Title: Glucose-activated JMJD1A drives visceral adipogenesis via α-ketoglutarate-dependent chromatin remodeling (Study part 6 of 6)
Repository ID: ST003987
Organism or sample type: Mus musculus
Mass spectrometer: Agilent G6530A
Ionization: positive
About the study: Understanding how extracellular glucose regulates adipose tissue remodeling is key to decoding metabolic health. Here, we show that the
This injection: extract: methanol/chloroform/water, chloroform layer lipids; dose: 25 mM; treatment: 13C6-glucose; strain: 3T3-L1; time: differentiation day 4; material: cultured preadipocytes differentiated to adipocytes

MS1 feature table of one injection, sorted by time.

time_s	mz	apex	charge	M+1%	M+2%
955	112.076	3.0e2	-	-	-
955	214.218	3.0e2	-	-	-
956	172.147	8.6e2	-	-	-
956	802.752	6.2e2	-	-	-
956	803.756	5.1e2	-	-	-
956	804.756	4.8e2	-	-	-
956	523.473	3.2e2	-	-	-
956	437.344	3.0e2	-	-	-
957	312.324	8.8e2	-	-	-
957	188.128	5.6e2	-	-	-
957	199.170	5.0e2	-	-	-
957	884.768	4.5e2	1	60	-
957	248.164	3.8e2	-	-	-
957	101.070	3.1e2	-	-	-
957	209.201	7.6e2	-	-	-
957	854.061	4.3e2	-	-	-
957	419.316	3.1e2	-	-	-
958	865.794	8.4e2	-	-	-
958	428.380	4.6e2	-	-	-
958	329.158	4.2e2	-	-	-
959	150.029	4.6e2	-	-	-
959	115.077	3.5e2	-	-	-
959	867.784	3.7e2	-	-	-
959	255.229	3.0e2	-	-	-
960	122.096	6.2e2	-	-	-
960	185.116	4.9e2	-	-	-
960	168.124	3.0e2	-	-	-
960	904.827	3.0e2	1	86	-
961	837.784	1.2e3	-	-	-
961	843.680	5.8e2	1	55	-
961	549.486	5.4e2	-	-	-
961	249.206	2.9e2	-	-	-
961	156.143	2.9e2	-	-	-
962	269.212	5.4e2	-	-	-
962	879.788	5.1e2	-	-	-
962	551.499	4.0e2	1	47	-
962	282.273	3.2e2	-	-	-
963	448.284	3.3e2	-	-	-
963	867.804	3.0e2	-	-	-
965	122.092	4.6e2	-	-	-
965	900.786	3.7e2	-	-	-
965	905.814	3.3e2	-	-	-
965	237.184	3.0e2	-	-	-
965	241.173	3.0e2	-	-	-
965	239.150	3.1e2	-	-	-
965	311.314	2.8e2	-	-	-
966	365.361	3.3e2	-	-	-
966	133.085	2.9e2	-	-	-
967	448.288	4.2e2	-	-	-
967	496.547	3.8e2	1	50	-
967	283.259	3.0e2	-	-	-
967	396.347	2.8e2	-	-	-
967	869.694	4.8e2	1	48	-
967	329.163	3.1e2	-	-	-
967	496.541	3.1e2	-	-	-
968	183.089	5.7e2	-	-	-
968	906.810	3.7e2	-	-	-
968	280.160	3.6e2	-	-	-
968	437.344	3.3e2	-	-	-
969	890.812	7.5e2	1	72	-
969	252.187	7.4e2	-	-	-
969	269.217	4.6e2	-	-	-
969	365.357	4.3e2	-	-	-
969	930.833	3.2e2	-	-	-
970	163.136	3.0e2	-	-	-
970	331.215	2.9e2	-	-	-
971	904.802	8.3e2	-	-	-
971	281.210	4.2e2	-	-	-
971	892.810	3.4e2	-	-	-
971	237.182	3.7e2	-	-	-
971	101.072	3.7e2	-	-	-
971	165.075	3.1e2	-	-	-
971	144.104	3.0e2	-	-	-
971	367.373	2.8e2	-	-	-
972	114.107	7.3e2	-	-	-
972	883.809	4.6e2	1	45	-
972	109.075	3.8e2	-	-	-
972	406.218	3.5e2	-	-	-
972	886.789	3.4e2	1	68	-
973	901.799	1.2e3	-	-	-
973	916.827	3.0e2	1	53	-
973	155.071	2.8e2	-	-	-
973	905.806	4.4e2	-	-	-
973	107.069	3.3e2	-	-	-
973	472.437	2.8e2	-	-	-
973	203.122	2.8e2	-	-	-
974	820.740	6.5e2	-	-	-
974	396.354	3.0e2	-	-	-
974	816.766	3.0e2	1	78	-
975	902.803	1.1e3	1	52	-
975	813.759	1.0e3	1	43	33
975	224.128	5.6e2	-	-	-
975	435.317	3.1e2	-	-	-
975	283.264	2.8e2	-	-	-
975	101.065	2.8e2	-	-	-
976	282.276	3.5e2	-	-	-
976	948.797	3.3e2	1	82	-
977	814.773	3.1e2	-	-	-
977	111.047	2.8e2	-	-	-
977	261.148	5.3e2	-	-	-
977	165.077	3.9e2	-	-	-
977	144.101	3.3e2	-	-	-
977	125.067	3.0e2	-	-	-
978	428.379	4.6e2	-	-	-
978	243.154	3.1e2	-	-	-
978	280.164	3.0e2	-	-	-
978	362.340	2.9e2	-	-	-
979	296.242	9.2e2	-	-	-
979	339.344	7.7e2	-	-	-
979	843.788	6.1e2	1	62	-
979	155.108	3.0e2	-	-	-
979	252.190	7.2e2	-	-	-
979	509.492	5.8e2	1	46	-
979	845.798	3.9e2	-	-	-
979	821.735	3.4e2	-	-	-
979	506.471	2.8e2	-	-	-
980	780.739	8.3e2	1	61	28
980	507.473	4.8e2	-	-	-
980	847.797	3.6e2	-	-	-
980	237.183	3.6e2	-	-	-
980	419.313	3.2e2	-	-	-
980	282.280	3.0e2	-	-	-
981	472.433	3.1e2	-	-	-
981	115.077	2.9e2	-	-	-
981	127.081	3.8e2	-	-	-
981	253.213	2.9e2	-	-	-
982	163.133	4.0e2	-	-	-
983	111.091	5.5e2	-	-	-
983	926.803	5.4e2	-	-	-
983	854.057	4.0e2	-	-	-
983	155.109	3.5e2	-	-	-
983	237.178	3.2e2	-	-	-
983	248.164	4.6e2	-	-	-
983	185.118	4.6e2	-	-	-
983	297.248	3.1e2	-	-	-
984	199.170	5.3e2	-	-	-
984	127.112	3.9e2	-	-	-
984	127.084	3.4e2	-	-	-
985	280.160	4.6e2	1	32	-
985	114.091	4.2e2	-	-	-
985	175.161	2.8e2	-	-	-
985	535.506	1.2e3	1	32	-
985	950.812	4.4e2	-	-	-
985	203.124	3.9e2	-	-	-
986	109.075	3.9e2	-	-	-
987	183.089	5.6e2	-	-	-
987	280.164	4.2e2	-	-	-
987	401.290	3.7e2	-	-	-
987	202.145	3.6e2	-	-	-
987	846.751	3.1e2	-	-	-
987	241.215	2.8e2	-	-	-
988	155.069	3.8e2	-	-	-
988	834.768	3.3e2	-	-	-
988	129.057	3.2e2	-	-	-
988	101.064	3.1e2	-	-	-
989	269.214	4.8e2	-	-	-
989	207.161	4.8e2	-	-	-
989	185.116	4.5e2	-	-	-
989	241.173	4.0e2	-	-	-
989	255.231	3.9e2	-	-	-
989	147.066	3.1e2	-	-	-
989	414.299	6.4e2	-	-	-
989	367.373	3.0e2	-	-	-
990	105.068	5.9e2	-	-	-
990	224.129	5.0e2	-	-	-
990	165.075	4.5e2	-	-	-
991	835.791	4.4e2	-	-	-
991	224.125	4.2e2	-	-	-
991	420.232	3.8e2	-	-	-
991	115.076	3.4e2	-	-	-
991	124.097	3.1e2	-	-	-
991	155.073	2.8e2	-	-	-
991	142.122	8.0e2	-	-	-
991	165.079	4.6e2	-	-	-
991	881.786	4.4e2	-	-	-
991	282.277	3.7e2	-	-	-
992	866.807	6.6e2	-	-	-
992	101.069	3.0e2	-	-	-
992	153.092	2.8e2	-	-	-
993	829.774	1.0e3	1	72	-
993	834.779	4.4e2	-	-	-
993	551.504	5.9e2	1	36	-
993	833.786	5.6e2	-	-	-
993	129.053	4.1e2	-	-	-
994	832.779	6.4e2	-	-	-
994	867.813	4.1e2	-	-	-
994	281.214	3.0e2	-	-	-
995	281.207	3.4e2	-	-	-
996	163.133	4.8e2	-	-	-
996	127.114	3.1e2	-	-	-
997	111.091	6.1e2	-	-	-
997	203.126	3.1e2	-	-	-
997	327.076	3.1e2	-	-	-
997	401.287	3.2e2	-	-	-
998	252.187	7.3e2	-	-	-
998	241.177	3.6e2	-	-	-
999	907.818	4.2e2	1	88	-
999	854.057	4.1e2	1	31	-
999	435.320	3.3e2	-	-	-
999	141.114	3.0e2	-	-	-
999	859.810	8.4e2	-	-	-
999	861.819	4.4e2	-	-	-
999	207.163	3.9e2	-	-	-
1000	472.436	2.9e2	-	-	-
1001	892.827	6.5e2	1	55	-
1001	312.328	6.1e2	-	-	-
1001	101.065	4.6e2	-	-	-
1001	420.232	3.4e2	-	-	-
1001	523.507	2.8e2	-	-	-
1002	794.744	3.2e2	-	-	-
1002	175.131	3.0e2	-	-	-
1003	205.141	3.4e2	-	-	-
1003	885.825	4.7e2	-	-	-
1003	282.280	3.1e2	-	-	-
1003	300.254	2.8e2	-	-	-
1004	284.293	4.6e2	-	-	-
1005	155.071	3.3e2	-	-	-
1005	297.244	4.3e2	-	-	-
1005	886.828	3.8e2	-	-	-
1005	918.841	3.8e2	1	60	-
1005	347.245	3.3e2	-	-	-
1005	124.093	2.8e2	-	-	-
1006	252.188	8.3e2	-	-	-
1006	820.750	4.1e2	1	60	-
1006	369.352	3.5e2	-	-	-
1006	129.056	3.4e2	-	-	-
1007	168.124	2.9e2	-	-	-
1007	101.070	3.6e2	-	-	-
1007	300.254	2.8e2	-	-	-
1008	205.141	2.8e2	-	-	-
1009	950.816	4.0e2	1	64	-
1009	406.218	3.6e2	-	-	-
1009	156.139	2.9e2	-	-	-
1009	952.828	3.7e2	-	-	-
1010	128.107	3.0e2	-	-	-
1010	255.228	3.0e2	-	-	-
1011	241.177	3.2e2	-	-	-
1011	239.150	3.0e2	-	-	-
1011	163.135	4.6e2	-	-	-
1011	199.170	4.0e2	-	-	-
1011	324.232	3.2e2	-	-	-
1012	387.275	5.2e2	-	-	-
1012	129.057	3.0e2	-	-	-
1013	930.835	4.2e2	1	71	83
1013	139.116	3.3e2	-	-	-
1013	806.754	2.8e2	-	-	-
1013	255.232	4.2e2	-	-	-
1013	207.158	3.5e2	-	-	-
1015	122.096	4.9e2	-	-	-
1015	929.829	3.6e2	-	-	-
1015	114.109	8.4e2	-	-	-
1015	524.574	6.6e2	1	45	-
1015	284.295	4.2e2	-	-	-
1015	282.276	4.1e2	-	-	-
1015	127.083	3.4e2	-	-	-
1016	509.492	1.0e3	1	44	-
1016	129.052	4.0e2	-	-	-
1016	253.211	3.1e2	-	-	-
1016	281.243	3.0e2	-	-	-
1016	435.324	2.8e2	-	-	-
1017	782.757	4.8e2	-	-	-
1017	115.078	3.0e2	-	-	-
1017	437.343	4.0e2	-	-	-
1017	362.340	3.9e2	-	-	-
1017	109.075	3.8e2	-	-	-
1017	102.130	3.3e2	-	-	-
1017	172.096	3.1e2	-	-	-
1017	311.309	3.0e2	-	-	-
1017	868.806	2.8e2	-	-	-
1018	101.067	4.2e2	-	-	-
1019	252.186	7.2e2	-	-	-
1019	207.158	3.9e2	-	-	-
1019	283.265	2.8e2	-	-	-
1019	832.771	2.8e2	1	72	-
1019	249.203	3.1e2	-	-	-
1019	111.046	3.0e2	-	-	-
1020	952.827	5.7e2	1	70	39
1020	269.216	4.5e2	-	-	-
1020	419.312	4.0e2	-	-	-
1020	255.228	3.1e2	-	-	-
1021	130.086	3.1e2	-	-	-
1021	448.286	4.6e2	-	-	-
1021	237.180	3.5e2	-	-	-
1021	144.103	3.0e2	-	-	-
1021	434.251	2.9e2	-	-	-
1022	248.164	4.4e2	-	-	-
1022	147.065	3.2e2	-	-	-
1022	128.107	3.0e2	-	-	-
1023	538.525	7.2e2	-	-	-
1023	185.116	5.7e2	-	-	-
1023	714.619	3.4e2	1	56	-
1024	252.190	7.1e2	-	-	-
1024	280.159	4.2e2	-	-	-
1024	255.232	3.4e2	-	-	-
1024	882.788	7.5e2	-	-	-
1024	167.109	3.4e2	-	-	-
1024	893.824	2.8e2	-	-	-
1025	836.787	5.3e2	-	-	-
1025	549.490	4.5e2	-	-	-
1026	284.292	4.5e2	-	-	-
1026	155.108	3.2e2	-	-	-
1026	226.197	2.9e2	-	-	-
1026	883.790	4.5e2	-	-	-
1026	155.070	3.2e2	-	-	-
1026	227.201	2.9e2	-	-	-
1027	241.177	3.4e2	-	-	-
1027	127.085	3.2e2	-	-	-
1027	128.110	3.1e2	-	-	-
1028	172.146	7.6e2	-	-	-
1028	561.522	5.1e2	1	34	-
1028	387.278	5.1e2	-	-	-
1028	837.789	3.6e2	-	-	-
1028	129.055	3.5e2	-	-	-
1028	235.167	2.8e2	-	-	-
1028	563.538	8.5e2	-	-	-
1028	114.091	3.2e2	-	-	-
1029	139.120	2.9e2	-	-	-
1030	224.129	6.3e2	-	-	-
1030	183.086	5.4e2	-	-	-
1030	420.233	4.4e2	-	-	-
1030	237.186	3.8e2	-	-	-
1030	282.277	3.5e2	-	-	-
1030	147.113	3.5e2	-	-	-
1030	115.075	3.1e2	-	-	-
1030	130.086	3.1e2	-	-	-
1030	107.070	2.9e2	-	-	-
1030	908.804	6.2e2	1	68	-
1030	365.359	5.8e2	-	-	-
1030	102.130	4.8e2	-	-	-
1030	329.158	4.7e2	-	-	-
1030	564.540	3.7e2	-	-	-
1031	396.351	4.8e2	-	-	-
1031	239.151	3.0e2	-	-	-
1032	122.094	4.8e2	-	-	-
1032	860.802	4.4e2	-	-	-
1032	472.434	3.4e2	-	-	-
1032	145.098	3.1e2	-	-	-
1032	401.292	4.3e2	-	-	-
1033	928.828	5.8e2	-	-	-
1033	203.125	3.5e2	-	-	-
1034	130.161	1.0e3	-	-	-
1034	163.133	4.2e2	-	-	-
1034	167.106	3.7e2	-	-	-
1034	241.173	4.2e2	-	-	-
1034	861.802	3.2e2	-	-	-
1035	150.025	5.8e2	-	-	-
1035	175.159	2.9e2	-	-	-
1036	690.619	4.4e2	-	-	-
1036	165.077	3.7e2	-	-	-
1036	107.074	3.2e2	-	-	-
1036	155.073	2.8e2	-	-	-
1037	884.806	8.1e2	1	56	22
1037	168.036	3.8e2	-	-	-
1037	347.246	3.2e2	-	-	-
1038	111.088	5.2e2	-	-	-
1038	102.127	5.1e2	-	-	-
1038	820.735	3.3e2	1	46	-
1039	133.088	3.9e2	-	-	-
1039	202.144	3.6e2	-	-	-
1039	851.779	2.9e2	-	-	-
1039	371.356	2.9e2	-	-	-
1039	311.314	2.8e2	-	-	-
1040	523.506	4.7e2	-	-	-
1040	168.125	3.7e2	-	-	-
1040	406.218	3.8e2	-	-	-
1040	111.047	3.4e2	-	-	-
1041	139.119	3.4e2	-	-	-
1041	367.374	2.8e2	-	-	-
1042	885.823	3.2e2	-	-	-
1042	241.175	3.6e2	-	-	-
1043	823.775	3.9e2	-	-	-
1044	130.157	9.1e2	-	-	-
1044	910.823	6.1e2	1	76	-
1044	281.211	5.4e2	-	-	-
1044	404.235	3.1e2	-	-	-
1044	253.211	2.9e2	-	-	-
1044	155.107	3.6e2	-	-	-
1044	563.539	2.8e2	-	-	-
1045	237.180	4.3e2	-	-	-
1045	109.074	4.1e2	-	-	-
1046	822.760	4.2e2	-	-	-
1046	127.112	3.6e2	-	-	-
1046	114.091	3.7e2	-	-	-
1047	122.096	5.1e2	-	-	-
1047	109.100	4.6e2	-	-	-
1047	128.106	3.1e2	-	-	-
1047	327.078	3.1e2	-	-	-
1047	203.122	2.9e2	-	-	-
1048	185.116	4.9e2	-	-	-
1048	165.078	4.2e2	-	-	-
1048	739.048	3.2e2	-	-	-
1048	169.084	2.9e2	-	-	-
1048	127.109	3.4e2	-	-	-
1049	219.174	5.3e2	-	-	-
1050	101.104	4.6e2	-	-	-
1051	207.162	4.4e2	-	-	-
1052	393.290	6.9e2	-	-	-
1052	150.029	4.7e2	-	-	-
1052	908.845	4.1e2	-	-	-
1052	155.071	3.1e2	-	-	-
